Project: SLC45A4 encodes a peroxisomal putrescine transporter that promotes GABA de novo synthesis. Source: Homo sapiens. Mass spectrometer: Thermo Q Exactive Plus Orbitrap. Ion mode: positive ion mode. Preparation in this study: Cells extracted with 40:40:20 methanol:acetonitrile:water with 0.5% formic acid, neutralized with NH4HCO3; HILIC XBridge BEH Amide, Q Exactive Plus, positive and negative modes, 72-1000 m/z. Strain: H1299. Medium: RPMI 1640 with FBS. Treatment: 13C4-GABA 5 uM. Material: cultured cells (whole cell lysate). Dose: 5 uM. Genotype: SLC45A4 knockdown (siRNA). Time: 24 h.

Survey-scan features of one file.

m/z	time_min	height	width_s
771.067	1.33	5.3e4	3
726.535	1.33	1.3e5	5
799.601	1.33	1.2e5	5
816.622	1.33	1.2e5	6
726.502	1.33	7.6e4	3
214.987	1.33	7.5e4	40
293.195	1.33	7.3e4	2
781.591	1.33	7.3e4	3
314.341	1.33	6.9e4	3
117.091	1.33	5.3e4	3
771.569	1.34	2.4e5	5
844.651	1.34	1.8e5	7
692.522	1.34	1.4e5	3
867.666	1.34	1.1e5	5
858.550	1.34	1.1e5	7
825.653	1.34	9.1e4	4
84.045	1.34	5.2e4	2
798.535	1.34	2.2e5	6
625.659	1.34	1.5e5	4
752.519	1.34	1.4e5	5
358.367	1.34	1.2e5	4
411.769	1.34	9.0e4	5
700.488	1.34	6.0e4	2
776.578	1.34	5.3e4	2
342.354	1.35	9.1e4	5
865.571	1.35	6.1e4	6
554.904	1.36	2.8e5	35
242.284	1.36	9.7e4	4
301.292	1.36	7.0e4	3
619.881	1.36	6.7e4	11
813.680	1.36	5.8e4	3
313.333	1.36	1.1e5	5
713.711	1.36	1.1e5	4
344.329	1.36	1.1e5	5
359.163	1.36	7.7e4	2
256.299	1.37	1.2e5	5
650.438	1.37	6.1e4	2
386.255	1.37	5.6e4	2
331.208	1.37	5.8e4	4
902.572	1.37	5.1e4	2
701.557	1.38	1.5e5	4
675.542	1.38	1.1e5	4
904.588	1.38	9.9e4	6
836.539	1.38	7.6e4	6
689.558	1.38	7.0e4	4
282.278	1.38	5.6e4	4
725.556	1.38	2.0e5	5
524.371	1.38	1.1e5	5
496.339	1.39	2.0e5	4
304.007	1.39	2.0e5	13
522.355	1.39	1.4e5	5
304.285	1.39	1.1e5	4
356.990	1.39	6.8e4	20
263.031	1.39	6.3e4	13
284.972	1.39	5.9e4	12
258.279	1.39	5.2e4	2
252.188	1.39	5.2e4	4
195.031	1.39	5.1e4	13
413.784	1.39	4.6e4	3
478.322	1.39	1.2e5	4
464.307	1.39	5.0e4	3
230.247	1.40	1.0e5	5
141.983	1.40	6.5e4	30
371.263	1.40	5.0e4	4
216.128	1.40	7.4e4	7
205.993	1.40	4.6e4	3
364.952	1.40	3.8e4	6
316.001	1.41	9.9e4	11
380.997	1.41	8.8e4	12
284.206	1.41	7.9e4	7
226.047	1.41	6.0e4	18
322.196	1.41	5.9e4	12
240.167	1.41	5.5e4	13
201.996	1.41	5.1e4	33
270.001	1.41	5.0e4	10
289.125	1.41	4.9e4	3
89.108	1.41	3.4e4	2
139.018	1.42	1.4e5	24
356.939	1.42	7.2e4	16
102.034	1.42	5.5e4	4
436.944	1.42	4.8e4	7
257.099	1.42	4.3e4	2
388.253	1.42	3.8e4	5
195.624	1.42	1.9e5	4
266.172	1.42	7.4e4	6
440.002	1.42	7.1e4	15
337.983	1.42	5.0e4	24
183.024	1.43	2.7e5	19
239.665	1.43	2.4e5	13
154.645	1.43	8.9e4	4
414.953	1.43	8.6e4	13
196.126	1.43	8.5e4	11
116.986	1.43	7.9e4	16
126.022	1.43	7.4e4	21
176.152	1.43	6.5e4	2
286.948	1.43	6.1e4	20
175.180	1.43	5.9e4	13
80.988	1.43	5.4e4	19
225.997	1.43	2.2e5	17
301.983	1.43	7.9e4	16
342.960	1.43	7.7e4	14
130.123	1.43	6.6e4	13
427.990	1.43	6.0e4	12
101.116	1.43	6.0e4	17
272.200	1.43	5.1e4	42
245.135	1.43	4.9e4	7
231.254	1.44	2.3e5	10
298.994	1.44	1.6e5	16
97.992	1.44	1.1e5	20
351.001	1.44	7.6e4	8
397.966	1.44	7.0e4	11
323.991	1.44	5.7e4	15
343.009	1.44	5.1e4	17
199.949	1.44	4.7e4	19
284.010	1.44	4.0e4	14
542.965	1.44	3.9e4	5
364.016	1.44	2.5e5	17
154.005	1.44	2.4e5	25
107.120	1.44	1.3e5	8
211.012	1.44	1.3e5	11
340.996	1.44	1.2e5	23
578.958	1.44	1.2e5	9
90.977	1.44	7.4e4	13
186.024	1.44	6.8e4	11
106.997	1.44	5.7e4	10
300.201	1.44	5.2e4	13
348.977	1.44	4.2e4	8
536.949	1.44	3.9e4	3
266.974	1.45	1.5e5	14
157.083	1.45	1.5e5	9
104.107	1.45	1.3e5	22
584.976	1.45	1.2e5	11
167.055	1.45	9.4e4	22
232.657	1.45	8.8e4	12
168.946	1.45	7.1e4	21
324.041	1.45	6.5e4	17
210.956	1.45	5.9e4	12
264.977	1.45	5.8e4	16
184.024	1.45	5.8e4	16
299.986	1.45	4.5e4	10
228.971	1.45	4.3e4	6
243.045	1.45	3.6e4	3
496.956	1.45	2.8e5	14
282.013	1.45	2.7e5	19
255.980	1.45	1.8e5	20
455.979	1.45	1.7e5	13
299.970	1.45	1.6e5	19
208.024	1.45	1.4e5	20
112.979	1.45	1.3e5	20
184.971	1.45	1.3e5	15
486.995	1.45	1.1e5	13
315.963	1.45	9.1e4	24
438.942	1.45	8.3e4	14
508.990	1.45	6.3e4	10
449.336	1.45	6.1e4	18
84.081	1.45	5.9e4	15
139.050	1.45	5.7e4	17
182.982	1.45	5.5e4	13
195.044	1.45	5.3e4	21
331.003	1.45	5.2e4	12
660.961	1.45	5.0e4	7
106.972	1.45	5.0e4	7
347.958	1.45	4.4e4	2
187.998	1.46	1.6e5	13
261.130	1.46	9.5e4	8
92.071	1.46	9.0e4	10
202.180	1.46	5.7e4	25
292.959	1.46	5.1e4	10
78.956	1.46	4.2e4	4
432.279	1.46	4.1e4	3
145.133	1.46	3.5e4	19
189.052	1.46	3.3e4	5
281.951	1.46	1.1e5	18
424.962	1.46	6.6e4	13
112.087	1.46	6.4e4	13
344.227	1.46	5.7e4	7
200.128	1.46	4.4e4	10
243.053	1.46	4.1e4	14
204.226	1.47	2.2e5	10
239.148	1.47	8.2e4	18
160.181	1.47	7.6e4	11
503.976	1.47	6.1e4	12
120.102	1.47	3.8e4	3
187.191	1.48	2.4e5	13
419.274	1.48	2.3e5	30
358.011	1.48	1.9e5	14
115.087	1.48	6.9e4	38
274.974	1.48	5.1e4	15
282.025	1.48	4.2e4	9
408.342	1.48	3.7e4	7
247.166	1.48	2.7e5	24
181.981	1.48	2.4e5	15
112.112	1.48	1.6e5	12
115.619	1.48	1.0e5	9
392.347	1.48	9.3e4	15
286.941	1.48	8.7e4	17
116.107	1.48	7.8e4	18
460.962	1.48	7.4e4	17
140.999	1.48	6.6e4	15
307.062	1.48	5.3e4	18
568.998	1.48	4.0e4	6
249.001	1.49	1.5e5	16
297.006	1.49	1.2e5	24
207.027	1.49	1.0e5	17
316.985	1.49	9.6e4	12
405.994	1.49	7.5e4	14
208.075	1.49	6.4e4	23
175.985	1.49	5.9e4	27
250.948	1.49	5.8e4	8
216.027	1.49	4.9e4	19
497.959	1.49	4.3e4	8
182.974	1.49	4.2e4	9
126.091	1.49	3.2e4	7
182.025	1.49	2.7e5	22
323.002	1.49	1.8e5	12
183.061	1.49	1.3e5	28
129.052	1.49	8.3e4	14
411.009	1.49	8.1e4	15
104.071	1.49	8.0e4	23
174.082	1.49	6.7e4	10
178.122	1.49	6.7e4	22
242.046	1.49	4.9e4	6
325.018	1.49	4.5e4	22
215.977	1.50	9.7e4	15
194.117	1.50	9.1e4	25
332.990	1.50	6.5e4	21
150.112	1.50	5.7e4	24
406.989	1.50	4.8e4	9
178.994	1.50	4.3e4	12
118.086	1.50	2.1e5	25
186.043	1.50	1.7e5	15
421.973	1.50	1.5e5	12
134.117	1.50	1.3e5	22
227.069	1.50	1.2e5	19
90.092	1.50	9.9e4	29
398.988	1.50	9.8e4	13
202.019	1.50	8.8e4	15
265.176	1.50	7.5e4	17
342.034	1.50	7.1e4	13
147.162	1.50	7.1e4	12
99.056	1.50	4.5e4	3
222.112	1.50	4.3e4	17
201.020	1.50	3.7e4	3
263.031	1.50	3.3e4	4
520.917	1.50	3.3e4	6
219.017	1.51	2.1e5	13
142.035	1.51	2.0e5	25
159.185	1.51	1.5e5	14
245.042	1.51	1.2e5	18
154.946	1.51	7.8e4	14
136.062	1.51	7.2e4	44
330.008	1.51	6.2e4	12
322.005	1.51	5.8e4	23
127.123	1.51	4.1e4	6
480.978	1.51	1.2e5	15
145.097	1.51	5.6e4	27
156.102	1.51	4.9e4	5
94.071	1.51	3.7e4	4
158.165	1.52	1.8e5	24
106.086	1.52	1.7e5	19
204.945	1.52	5.3e4	37
176.996	1.53	2.3e5	19
152.948	1.53	1.6e5	17
562.981	1.53	5.1e4	12
240.027	1.53	4.5e4	25
189.178	1.53	4.1e4	9
100.087	1.53	8.1e4	20
325.036	1.53	5.6e4	19
362.982	1.53	5.3e4	20
102.055	1.53	5.2e4	23
300.023	1.53	5.1e4	18
125.071	1.53	5.1e4	35
288.944	1.53	4.9e4	18
200.946	1.53	4.8e4	9
283.015	1.53	4.5e4	13
204.053	1.53	3.2e4	2
204.015	1.54	2.4e5	18
158.972	1.54	9.1e4	26
132.102	1.54	7.2e4	32
86.097	1.54	7.1e4	32
72.081	1.54	6.3e4	42
240.002	1.54	5.2e4	19
182.991	1.54	4.3e4	19
234.917	1.54	3.7e4	5
185.045	1.54	1.2e5	17
147.112	1.54	9.0e4	20
183.011	1.54	6.5e4	19
237.028	1.54	5.0e4	11
324.986	1.54	4.9e4	13
83.050	1.54	3.2e4	4
101.071	1.55	8.8e4	27
84.045	1.55	6.3e4	43
244.066	1.55	5.8e4	12
166.054	1.55	2.6e5	26
177.007	1.55	1.9e5	17
202.056	1.55	1.7e5	20
116.071	1.55	5.2e4	42
185.049	1.55	4.4e4	10
146.081	1.55	3.8e4	6
95.061	1.55	3.8e4	5
164.006	1.56	8.1e4	16
74.061	1.56	7.1e4	41
214.953	1.56	4.4e4	7
132.065	1.56	4.0e4	7
474.974	1.56	3.2e4	3
359.991	1.56	3.2e4	5
113.071	1.56	4.5e4	27
242.046	1.56	3.8e4	3
189.018	1.57	9.4e4	19
87.056	1.57	7.8e4	34
215.223	1.57	6.4e4	21
252.939	1.57	5.9e4	11
280.979	1.57	5.2e4	24
103.955	1.57	3.2e4	4
684.201	1.57	3.1e4	4
180.995	1.58	6.8e4	16
89.108	1.58	6.2e4	32
179.035	1.58	5.6e4	15
243.178	1.58	4.2e4	33
140.985	1.58	3.7e4	10
172.133	1.58	3.2e4	1
162.008	1.58	1.6e5	14
120.987	1.58	8.1e4	16
99.056	1.58	4.3e4	11
226.072	1.59	7.3e4	16
248.169	1.59	4.4e4	12
223.096	1.59	3.6e4	32
166.107	1.59	3.6e4	6
281.029	1.59	1.0e5	24
145.985	1.59	4.3e4	35
172.097	1.59	3.3e4	2
128.107	1.59	3.2e4	6
167.013	1.59	3.1e4	3
333.152	1.59	3.1e4	2
89.079	1.60	6.1e4	38
250.941	1.60	5.5e4	12
86.060	1.60	5.4e4	39
90.055	1.60	3.9e4	15
143.081	1.60	3.3e4	4
243.045	1.60	3.1e4	4
166.048	1.60	3.7e4	4
220.970	1.61	7.4e4	18
245.971	1.61	7.2e4	42
378.959	1.62	1.1e5	20
237.944	1.62	5.8e4	20
354.962	1.62	5.3e4	15
134.081	1.62	3.8e4	6
360.978	1.62	3.5e4	5
235.912	1.62	9.0e4	16
296.956	1.62	6.6e4	25
233.914	1.63	9.5e4	16
132.065	1.63	4.1e4	7
151.011	1.63	1.0e5	16
172.028	1.63	3.8e4	11
299.986	1.63	3.1e4	3
195.031	1.64	3.1e4	8
149.013	1.64	2.1e5	33
133.101	1.65	3.1e4	3
179.994	1.66	9.8e4	16
401.206	1.66	6.5e4	31
138.968	1.66	5.0e4	15
368.263	1.66	3.2e4	3
103.955	1.66	3.2e4	5
199.169	1.66	3.1e4	1
196.154	1.66	1.7e5	32
758.220	1.66	4.7e4	37
96.045	1.67	5.3e4	29
85.076	1.67	8.5e4	37
832.238	1.67	3.6e4	23
156.149	1.68	3.4e4	22
814.629	1.68	3.2e4	6
87.092	1.69	7.8e4	34
836.613	1.69	3.8e4	8
287.220	1.69	3.2e4	25
134.081	1.69	3.1e4	6
214.987	1.70	1.0e5	18
744.551	1.70	4.5e4	10
812.612	1.70	4.2e4	9
146.081	1.70	3.8e4	13
288.944	1.70	3.2e4	14
772.583	1.71	3.3e4	5
754.534	1.71	3.2e4	3
838.629	1.71	3.2e4	4
806.567	1.72	3.7e4	6
286.248	1.72	3.6e4	24
832.582	1.72	3.2e4	2
780.550	1.72	3.2e4	3
422.320	1.73	3.7e4	2
445.383	1.74	4.6e4	27
588.958	1.75	3.8e4	6
239.018	1.76	4.1e4	21
132.089	1.76	3.4e4	19
216.027	1.77	3.2e4	9
247.968	1.78	4.3e4	35
197.960	1.78	3.4e4	19
833.239	1.78	3.1e4	5
569.936	1.78	2.3e5	15
535.882	1.78	1.5e5	14
591.886	1.78	5.7e4	10
577.871	1.78	4.4e4	15
